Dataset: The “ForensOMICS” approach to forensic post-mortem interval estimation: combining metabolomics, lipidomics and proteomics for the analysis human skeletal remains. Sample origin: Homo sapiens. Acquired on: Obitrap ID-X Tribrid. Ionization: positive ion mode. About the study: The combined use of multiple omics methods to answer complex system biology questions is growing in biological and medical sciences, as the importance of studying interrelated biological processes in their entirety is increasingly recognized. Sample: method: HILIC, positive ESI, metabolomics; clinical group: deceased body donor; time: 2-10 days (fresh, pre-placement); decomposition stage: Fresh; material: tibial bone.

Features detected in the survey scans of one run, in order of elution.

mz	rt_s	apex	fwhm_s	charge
533.7163	181	1.2e5	8	-
973.6001	181	1.2e5	8	2
374.2381	181	1.2e5	4	-
793.0619	181	1.2e5	5	-
323.1316	181	1.1e5	4	-
483.8773	181	1.1e5	3	-
524.3730	181	1.1e5	4	3
379.1938	181	1.0e5	3	-
866.0960	181	1.0e5	4	-
143.0810	181	1.0e5	5	-
656.5293	181	1.0e5	4	-
858.5993	181	9.8e4	2	-
995.6130	181	9.5e4	4	2
384.2237	181	9.5e4	17	-
699.4386	181	9.2e4	5	3
381.2127	181	9.0e4	8	-
729.5899	181	8.9e4	9	-
409.1687	181	8.5e4	3	-
495.8132	181	8.0e4	6	-
518.0807	181	7.8e4	6	-
462.2900	181	7.8e4	5	-
343.1369	181	7.7e4	5	-
685.5634	181	7.1e4	4	-
815.0755	181	7.0e4	5	-
880.6125	181	6.7e4	5	-
512.4145	181	6.7e4	4	-
304.1281	181	6.7e4	5	-
363.1631	181	6.0e4	5	-
688.4359	181	5.9e4	4	-
243.1695	181	3.7e5	4	-
173.4617	181	2.9e5	2	-
156.1126	181	2.5e5	4	-
548.7264	181	2.2e5	3	-
420.2212	181	2.1e5	5	-
534.0509	181	2.0e5	3	-
734.5194	181	1.6e5	4	-
357.2117	181	1.2e5	9	-
291.1406	181	1.1e5	4	-
406.2059	181	1.1e5	6	-
131.1174	181	1.0e5	3	-
701.5575	181	1.0e5	5	1
398.3119	181	9.8e4	3	-
449.1999	181	9.0e4	5	-
714.1138	181	8.1e4	4	-
540.0938	181	7.3e4	4	-
336.1158	181	7.3e4	6	-
800.5583	181	6.5e4	8	-
330.2629	181	6.3e4	7	-
517.8299	181	5.9e4	4	-
217.1540	182	1.5e5	4	-
385.3170	183	7.7e4	2	-
301.1496	183	7.0e4	5	-
180.1013	183	1.7e5	5	-
638.4371	183	1.5e5	6	1
398.2391	183	1.2e5	7	-
310.1374	183	1.2e5	8	-
394.2059	183	1.1e5	6	-
449.2384	183	8.5e4	4	-
652.4153	184	3.7e5	5	1
355.1968	184	1.6e5	6	-
372.2236	184	1.2e5	12	-
383.2400	184	8.9e4	4	-
472.2754	184	8.4e4	11	-
258.1439	184	6.6e4	5	-
154.0970	184	2.4e5	5	-
325.1860	186	4.1e5	6	1
232.0821	186	4.0e5	3	-
427.2177	186	3.8e5	5	-
314.1700	186	3.4e5	7	-
296.1595	186	3.3e5	4	-
313.1852	186	3.3e5	7	-
127.1225	186	3.2e5	4	-
401.2024	186	3.0e5	3	-
309.1525	186	2.8e5	5	-
367.1970	186	2.8e5	3	-
300.1544	186	2.7e5	5	-
265.1151	186	2.7e5	4	-
197.1278	186	2.6e5	3	-
421.2050	186	2.3e5	3	-
792.5600	186	2.2e5	4	-
192.1377	186	2.2e5	5	-
288.1908	186	2.2e5	2	-
167.0809	186	2.1e5	5	-
992.7418	186	2.1e5	3	-
269.1588	186	2.0e5	7	-
169.0966	186	1.9e5	5	-
478.2283	186	1.8e5	3	-
268.1647	186	1.6e5	5	-
754.4406	186	1.6e5	3	-
549.0601	186	1.6e5	3	-
273.0836	186	1.6e5	3	-
438.3779	186	1.6e5	4	-
539.0474	186	1.5e5	3	-
199.1071	186	1.5e5	5	-
660.9835	186	1.5e5	4	-
399.1866	186	1.4e5	3	-
287.1704	186	1.4e5	5	-
444.2809	186	1.4e5	3	-
296.1229	186	1.4e5	7	-
675.5408	186	1.3e5	3	-
328.1856	186	1.3e5	5	-
229.1174	186	1.3e5	6	-
321.1544	186	1.1e5	4	-
529.2228	186	1.1e5	4	-
700.5548	186	1.1e5	6	-
251.1016	186	1.1e5	3	-
338.1699	186	1.1e5	4	-
213.1226	186	1.1e5	6	-
322.1382	186	1.0e5	3	-
120.0803	186	9.9e4	7	-
173.0914	186	9.2e4	4	-
423.1845	186	9.0e4	8	-
355.2583	186	9.0e4	3	-
132.1014	186	8.8e4	4	-
458.2603	186	8.8e4	5	-
358.2437	186	8.3e4	6	-
327.1652	186	8.3e4	13	-
314.1337	186	8.0e4	8	-
136.1116	186	7.8e4	7	-
230.1491	186	7.7e4	2	-
269.1122	186	7.3e4	5	-
254.1491	186	7.0e4	6	-
424.3624	186	6.9e4	2	-
445.2867	186	6.8e4	5	-
636.4429	186	6.7e4	5	-
275.1227	186	6.6e4	3	-
272.1597	186	6.5e4	6	-
199.0707	186	6.4e4	7	-
182.0806	186	6.4e4	7	-
163.1225	186	6.2e4	3	-
166.0856	186	6.2e4	7	-
771.3488	186	6.1e4	3	-
326.1700	186	6.1e4	6	-
651.1194	186	6.0e4	12	-
241.1174	186	5.8e4	8	-
710.4142	187	2.9e5	3	1
430.2639	187	2.4e5	9	-
419.3148	187	2.4e5	5	-
731.4558	187	2.1e5	2	2
184.1074	187	2.0e5	4	-
578.0764	187	1.7e5	5	3
185.0914	187	1.7e5	5	-
118.0858	187	1.6e5	18	-
482.4040	187	1.6e5	4	-
110.0596	187	1.6e5	6	-
814.5727	187	1.5e5	2	-
464.3721	187	1.5e5	3	-
284.1595	187	1.4e5	5	-
558.4151	187	1.4e5	5	-
408.2509	187	1.4e5	3	-
158.0807	187	1.3e5	5	-
194.1169	187	1.3e5	6	-
140.0701	187	1.3e5	6	-
528.4046	187	1.3e5	7	-
771.0483	187	1.2e5	5	-
327.0071	187	1.2e5	21	-
749.0353	187	1.2e5	4	-
336.1521	187	1.1e5	10	-
202.1180	187	1.0e5	3	-
157.0966	187	1.0e5	5	-
393.3106	187	9.4e4	3	-
395.1909	187	8.9e4	9	-
383.2284	187	8.7e4	6	-
100.0753	187	8.7e4	6	-
161.0915	187	8.3e4	3	-
822.5709	187	8.2e4	6	-
268.1273	187	8.0e4	6	-
186.0755	187	7.8e4	7	-
195.1122	187	7.7e4	5	-
468.3880	187	7.1e4	6	-
312.1909	187	6.9e4	3	-
440.2129	187	6.6e4	4	-
387.2234	187	6.3e4	6	-
464.2981	187	6.1e4	5	-
178.1221	187	6.0e4	14	-
112.0752	187	9.3e4	6	-
273.1547	187	8.9e4	4	-
181.0577	188	3.8e5	5	-
299.1704	188	2.1e5	5	-
115.0861	188	2.0e5	5	-
269.1235	188	1.3e5	5	-
142.0494	188	6.2e4	3	-
173.4620	188	2.9e5	3	-
474.2897	188	2.3e5	6	-
204.1336	188	2.2e5	4	-
429.2318	188	1.5e5	5	-
125.1069	188	1.3e5	6	-
201.9751	188	1.0e5	7	-
225.1326	188	9.9e4	4	-
240.1335	188	9.7e4	7	-
284.1231	188	9.6e4	15	-
350.0926	188	9.3e4	6	-
149.0704	188	9.0e4	5	-
373.1391	188	8.5e4	6	-
332.2282	188	7.9e4	5	-
231.0968	188	7.5e4	6	-
142.0858	188	7.1e4	9	-
287.0968	188	6.7e4	5	-
227.1018	188	6.5e4	8	-
291.1054	188	6.1e4	4	-
113.0705	188	6.1e4	5	-
347.1917	189	2.4e5	5	-
168.0650	189	1.4e5	5	-
183.1122	189	1.3e5	5	-
359.2282	189	1.0e5	4	-
130.1334	189	1.0e5	5	-
239.1382	189	8.4e4	5	-
360.1870	189	8.4e4	5	-
496.3029	189	8.2e4	8	-
122.0960	189	8.0e4	6	-
160.0963	189	6.4e4	9	-
211.1434	189	6.2e4	6	-
169.0754	189	6.0e4	3	-
452.2769	189	8.8e4	6	-
518.3155	189	8.7e4	9	-
270.1076	189	8.3e4	7	-
638.4011	189	8.3e4	7	-
386.2106	189	5.9e4	2	-
324.1156	190	3.1e5	5	1
128.0701	190	1.8e5	7	-
127.0497	191	1.0e5	6	-
385.2071	191	3.4e5	7	-
540.3288	191	6.4e4	8	-
380.1904	192	6.5e4	5	-
352.2312	192	2.5e5	4	-
410.1704	192	2.0e5	5	1
169.0326	192	1.9e5	4	-
350.1316	192	1.9e5	5	-
270.2167	192	1.6e5	4	-
288.1544	192	1.2e5	6	-
373.2077	192	1.1e5	5	-
227.2111	192	9.2e4	4	-
245.1851	192	6.2e4	5	-
128.1429	193	3.9e5	4	-
386.2383	193	2.2e5	4	1
386.2034	193	1.4e5	4	-
562.3416	193	6.8e4	6	2
443.2599	193	5.9e4	6	-
407.1889	193	2.4e5	6	1
328.1857	193	1.1e5	5	-
564.2646	193	9.9e4	5	-
295.1755	193	9.7e4	5	-
399.2333	193	8.4e4	4	-
147.0507	193	6.9e4	4	-
381.1757	193	6.3e4	5	-
228.1335	194	2.6e5	5	-
140.0701	194	1.2e5	6	-
414.1741	194	7.3e4	5	-
154.0494	194	6.3e4	5	-
363.1620	195	3.6e5	5	1
153.0654	195	1.6e5	5	-
115.1225	195	1.3e5	9	-
252.2062	195	7.9e4	5	-
113.0341	195	7.7e4	4	-
250.1154	195	3.1e5	5	-
343.1257	195	3.0e5	11	1
252.0737	195	1.9e5	5	1
178.1333	195	1.5e5	5	-
272.1708	195	8.8e4	5	-
187.1071	195	6.8e4	6	-
259.1756	196	2.4e5	5	-
449.2111	196	2.1e5	4	-
196.1075	196	1.3e5	5	-
414.1978	196	1.0e5	6	-
556.2360	196	8.2e4	6	-
520.2363	196	7.2e4	4	-
269.1101	196	6.1e4	5	-
436.1794	197	1.4e5	6	-
308.1572	197	1.1e5	5	-
144.9816	197	2.9e5	36	-
224.1000	197	1.3e5	5	-
306.1438	197	1.2e5	5	-
309.1413	197	1.1e5	6	-
355.2070	197	1.0e5	6	-
374.2032	197	9.7e4	5	-
420.3210	197	9.3e4	5	-
225.1591	197	9.1e4	5	-
312.1158	197	7.8e4	5	-
328.1258	197	6.8e4	6	-
131.0811	197	6.5e4	5	-
342.2115	198	3.0e5	5	-
321.1527	198	1.8e5	5	-
146.1171	198	1.7e5	6	-
240.2314	198	9.9e4	5	-
198.1231	198	8.8e4	5	-
246.2055	198	8.6e4	5	-
388.1824	198	8.1e4	5	-
248.0998	198	6.1e4	5	-
162.0545	198	6.0e4	5	-
132.0651	199	3.9e5	10	-
638.4695	199	3.7e5	9	-
726.5218	199	3.7e5	9	-
557.9132	199	3.5e5	5	-
857.5962	199	2.1e5	6	-
592.7520	199	2.0e5	5	3
483.3754	199	2.0e5	7	-
190.0969	199	2.0e5	4	-
533.7164	199	1.9e5	9	-
728.5860	199	1.9e5	5	-
621.7687	199	1.8e5	3	3
173.4596	199	1.7e5	7	-
721.5047	199	1.6e5	5	1
836.5860	199	1.5e5	6	-
607.0931	199	1.4e5	5	-
508.4558	199	1.4e5	4	-
949.7197	199	1.4e5	9	-
357.2239	199	1.3e5	5	-
771.0486	199	1.2e5	6	-
225.1227	199	1.2e5	6	-
282.1438	199	1.2e5	5	-
536.4018	199	1.1e5	4	-
552.4818	199	1.1e5	9	-
568.7330	199	1.1e5	6	-
651.1193	199	1.0e5	5	-
877.6619	199	9.8e4	8	-
335.1092	199	9.3e4	3	-
345.2308	199	9.1e4	6	-
534.3864	199	9.1e4	5	-
323.1701	199	8.7e4	4	-
624.9551	199	8.4e4	10	-
506.3914	199	8.4e4	19	-
650.3938	199	8.2e4	5	-
653.4142	199	8.1e4	3	-
611.7201	199	7.5e4	3	-
866.0962	199	7.5e4	11	-
625.7265	199	7.4e4	8	-
663.4521	199	7.3e4	22	-
241.1289	199	7.1e4	10	-
690.9946	199	7.1e4	3	-
398.2390	199	7.1e4	7	-
351.1635	199	6.8e4	6	-
397.2803	199	6.7e4	5	-
514.3891	199	6.6e4	8	-
492.8155	199	6.5e4	19	-
606.3679	199	6.2e4	10	-
365.2772	199	5.8e4	3	-
276.1064	199	8.8e4	6	-
704.5087	200	3.8e5	5	2
814.0719	200	3.8e5	6	1
142.1221	200	3.5e5	5	-
156.1126	200	3.0e5	5	-
770.5476	200	3.0e5	9	-
792.5604	200	2.5e5	9	-
799.5546	200	2.3e5	5	-
734.5192	200	2.0e5	5	-
668.4801	200	1.9e5	15	-
879.6095	200	1.9e5	7	2
643.4041	200	1.8e5	4	-
270.1539	200	1.7e5	5	-
843.5806	200	1.6e5	5	2
920.6850	200	1.5e5	4	-
596.5077	200	1.3e5	7	-
638.9710	200	1.3e5	4	-
524.7068	200	1.3e5	4	-
455.2604	200	1.2e5	7	-
206.0918	200	1.1e5	5	-
512.4141	200	1.1e5	4	-
235.1169	200	1.0e5	5	-
901.6225	200	1.0e5	9	-
311.1802	200	9.9e4	3	-
291.0832	200	9.1e4	5	-
568.4764	200	8.9e4	7	-
612.7589	200	8.5e4	6	-
408.3675	200	8.3e4	5	-
685.5635	200	8.3e4	7	-
627.0998	200	8.1e4	2	3
923.6355	200	8.1e4	5	2
332.3302	200	8.0e4	10	-
207.1220	200	7.6e4	5	-
672.4078	200	7.6e4	7	-
584.3549	200	7.4e4	9	-
480.4249	200	7.4e4	13	-
349.1827	200	7.0e4	7	-
584.4714	200	6.9e4	7	-
848.5130	200	6.3e4	7	-
945.6495	200	6.2e4	5	2
628.3809	200	6.0e4	6	-
550.9191	200	5.9e4	4	-
151.0609	200	3.4e5	5	-
607.4280	200	1.1e5	7	3
393.2097	200	6.6e4	11	-
128.0701	201	6.5e4	5	-
252.0948	201	6.2e4	6	-
102.1273	202	1.9e5	6	-
185.0914	202	1.7e5	9	-
469.2919	202	1.2e5	6	-
406.2055	202	1.2e5	5	-
149.1068	202	1.0e5	6	-
340.1859	202	8.9e4	12	-
384.2237	202	8.3e4	8	-
268.0895	202	7.8e4	5	-
397.2074	202	6.6e4	9	-
426.2341	202	6.3e4	4	-
254.1590	203	1.9e5	5	-
163.0960	203	7.1e4	5	-
225.0839	203	6.0e4	5	-
209.1013	203	2.7e5	5	-
115.0861	203	1.1e5	6	-
137.1069	204	7.9e4	6	-
418.3059	204	5.9e4	6	-
